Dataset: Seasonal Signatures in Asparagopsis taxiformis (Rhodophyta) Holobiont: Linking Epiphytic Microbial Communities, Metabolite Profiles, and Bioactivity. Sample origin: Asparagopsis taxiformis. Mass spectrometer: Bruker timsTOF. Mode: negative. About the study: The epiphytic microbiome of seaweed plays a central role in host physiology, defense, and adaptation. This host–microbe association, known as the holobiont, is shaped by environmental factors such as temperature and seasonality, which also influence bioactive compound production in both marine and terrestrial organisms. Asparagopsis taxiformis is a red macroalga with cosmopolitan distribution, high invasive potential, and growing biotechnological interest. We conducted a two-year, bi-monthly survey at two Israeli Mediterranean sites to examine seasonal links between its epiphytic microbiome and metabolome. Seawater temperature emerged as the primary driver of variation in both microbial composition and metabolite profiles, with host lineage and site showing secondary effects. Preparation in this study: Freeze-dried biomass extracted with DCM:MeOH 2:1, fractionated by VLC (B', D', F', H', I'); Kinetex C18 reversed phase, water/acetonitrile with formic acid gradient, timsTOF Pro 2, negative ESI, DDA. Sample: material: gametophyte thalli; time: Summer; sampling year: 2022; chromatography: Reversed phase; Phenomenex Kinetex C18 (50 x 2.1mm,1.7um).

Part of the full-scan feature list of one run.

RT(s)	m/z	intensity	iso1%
446	778.9349	3.2e3	-
447	463.2906	2.4e3	-
448	764.9209	2.6e3	-
448	267.2327	1.4e3	-
449	162.8410	4.0e3	-
449	252.8331	3.3e3	-
449	334.7571	2.2e3	-
451	661.2454	3.0e3	-
451	457.7408	2.0e3	-
453	760.9079	2.1e3	-
453	438.6643	1.4e3	-
454	278.8303	3.2e3	-
454	282.8264	3.1e3	-
454	345.2073	2.9e3	-
454	440.6629	2.4e3	-
454	830.8146	1.6e3	-
454	668.9594	1.4e3	-
454	442.6605	1.4e3	-
454	227.2016	1.3e3	-
455	409.2630	1.6e3	-
456	496.6892	2.8e3	-
456	369.3016	2.7e3	-
456	337.2386	2.0e3	-
457	401.1501	2.0e3	-
459	381.2313	3.0e3	-
459	399.1520	1.7e3	-
461	476.3421	2.0e3	-
462	136.8776	1.5e3	-
463	267.2333	2.8e3	-
463	244.8748	1.1e3	-
464	850.7942	2.5e3	-
465	138.8752	1.6e3	-
466	826.8801	2.3e3	-
466	828.8778	2.1e3	-
466	884.8503	1.6e3	-
469	746.9547	3.5e3	-
469	357.2546	2.3e3	-
469	174.8413	1.3e3	-
470	425.1559	3.6e3	-
470	263.1657	3.3e3	-
470	487.1304	3.2e3	-
470	483.1145	2.5e3	-
470	553.1022	2.4e3	-
470	208.9082	2.1e3	-
470	525.0818	1.8e3	-
470	166.8974	1.2e3	-
471	782.9312	4.1e3	-
471	690.9379	2.4e3	-
471	874.8662	2.2e3	-
471	186.8608	1.8e3	-
471	784.9266	1.3e3	-
472	630.9962	3.6e3	-
472	644.9907	2.9e3	-
472	708.9390	2.7e3	-
472	688.9428	2.2e3	-
472	736.9260	2.2e3	-
472	646.9880	2.0e3	-
473	481.3085	3.1e3	-
473	247.1710	2.4e3	-
473	391.2495	2.4e3	-
473	334.7264	1.2e3	-
476	246.8983	1.8e3	-
477	548.6164	1.5e3	-
477	550.6141	1.3e3	-
478	309.2065	2.3e3	-
478	182.8250	1.3e3	-
480	794.8874	1.2e3	-
481	535.2872	2.7e3	-
481	766.9369	2.2e3	-
481	573.3264	1.7e3	-
481	367.1633	1.5e3	-
481	138.8752	1.4e3	-
483	277.2178	3.5e3	-
483	242.7903	3.5e3	-
483	536.7962	2.8e3	-
483	383.1748	1.3e3	-
484	433.1220	2.4e3	-
484	419.1518	1.4e3	-
484	736.9583	1.1e3	-
485	776.9197	2.2e3	-
485	740.9444	2.1e3	-
485	493.3279	1.8e3	-
486	488.9692	3.3e3	-
486	472.9557	3.1e3	-
486	474.9529	3.0e3	-
486	549.2815	1.7e3	-
486	393.2645	1.5e3	-
486	738.9592	1.3e3	-
489	327.2912	2.0e3	-
489	621.0593	1.2e3	-
490	286.7398	1.5e3	-
491	830.8936	1.9e3	-
491	716.9452	1.6e3	-
492	489.1837	1.5e3	-
493	772.8855	3.0e3	-
494	429.2474	3.5e3	-
494	876.8814	3.1e3	-
494	768.8718	2.8e3	-
496	732.8959	4.1e3	-
496	443.1416	2.5e3	-
496	734.8941	1.7e3	-
496	221.1547	1.6e3	-
498	364.2857	1.5e3	-
501	824.8662	2.8e3	-
501	134.9732	1.9e3	-
502	826.8694	2.6e3	-
502	860.8405	2.3e3	-
502	796.9452	1.5e3	-
503	862.8401	3.0e3	-
503	210.8876	2.8e3	-
503	421.2958	2.6e3	-
503	766.9364	2.3e3	-
503	730.9564	2.1e3	-
503	545.1992	1.8e3	-
503	166.8977	1.8e3	-
503	345.2829	1.5e3	-
503	334.7264	1.2e3	-
505	559.2146	3.9e3	-
505	938.7945	1.6e3	-
506	303.2328	2.3e3	-
506	511.3282	1.7e3	-
506	760.9696	1.1e3	-
507	902.8174	1.5e3	-
509	437.0723	4.1e3	-
509	870.8718	3.1e3	-
509	327.0791	2.2e3	-
511	766.9196	3.3e3	-
511	918.8566	2.6e3	-
511	932.8724	2.5e3	-
511	343.2677	2.4e3	-
511	846.8445	1.8e3	-
511	824.9420	1.7e3	-
511	810.9256	1.7e3	-
511	954.7755	1.5e3	-
512	525.3430	3.6e3	-
512	174.8411	1.5e3	-
513	700.9670	2.7e3	-
513	489.2686	2.0e3	-
515	574.7884	3.4e3	-
515	736.9425	3.3e3	-
515	734.9438	3.0e3	-
515	698.9683	2.8e3	-
515	500.8380	2.4e3	-
515	403.2884	1.6e3	-
515	655.0193	1.6e3	-
515	327.1792	1.2e3	-
516	842.8398	2.8e3	-
516	154.9475	2.1e3	-
516	369.2811	1.3e3	-
516	780.8981	1.2e3	-
517	641.0389	3.2e3	-
517	878.8185	1.6e3	-
518	504.8612	2.9e3	-
518	506.8585	2.9e3	-
518	508.8565	1.6e3	-
520	511.5973	3.1e3	-
520	283.2644	1.3e3	-
521	365.2186	2.2e3	-
522	484.3055	3.7e3	-
522	834.8352	2.2e3	-
522	469.2365	2.2e3	-
522	465.2242	2.1e3	-
523	862.8229	3.7e3	-
523	127.0015	1.8e3	-
523	782.9327	1.1e3	-
525	858.8279	1.5e3	-
526	334.3112	3.3e3	-
526	270.2524	2.0e3	-
526	605.0634	1.8e3	-
526	522.3826	1.7e3	-
528	319.2280	2.6e3	-
528	796.8843	2.2e3	-
528	902.8176	2.0e3	-
528	116.9724	1.7e3	-
528	476.2757	1.7e3	-
528	864.8554	1.6e3	-
528	828.8800	1.5e3	-
529	350.3067	3.8e3	-
529	534.3026	3.7e3	-
529	794.8862	2.7e3	-
529	798.9622	2.5e3	-
529	866.8403	2.4e3	-
531	305.2487	2.6e3	-
531	762.9863	2.5e3	-
531	297.2438	1.4e3	-
532	457.3321	3.8e3	-
532	429.3386	3.7e3	-
532	496.2821	1.3e3	-
534	672.2929	4.0e3	-
534	635.2812	3.3e3	-
534	910.8413	3.0e3	-
534	271.2282	2.2e3	-
535	874.8669	3.8e3	-
535	856.8550	3.0e3	-
535	774.9496	2.4e3	-
535	461.1530	2.4e3	-
535	826.9578	1.8e3	-
535	760.9101	1.5e3	-
535	846.8638	1.4e3	-
537	355.2123	4.0e3	-
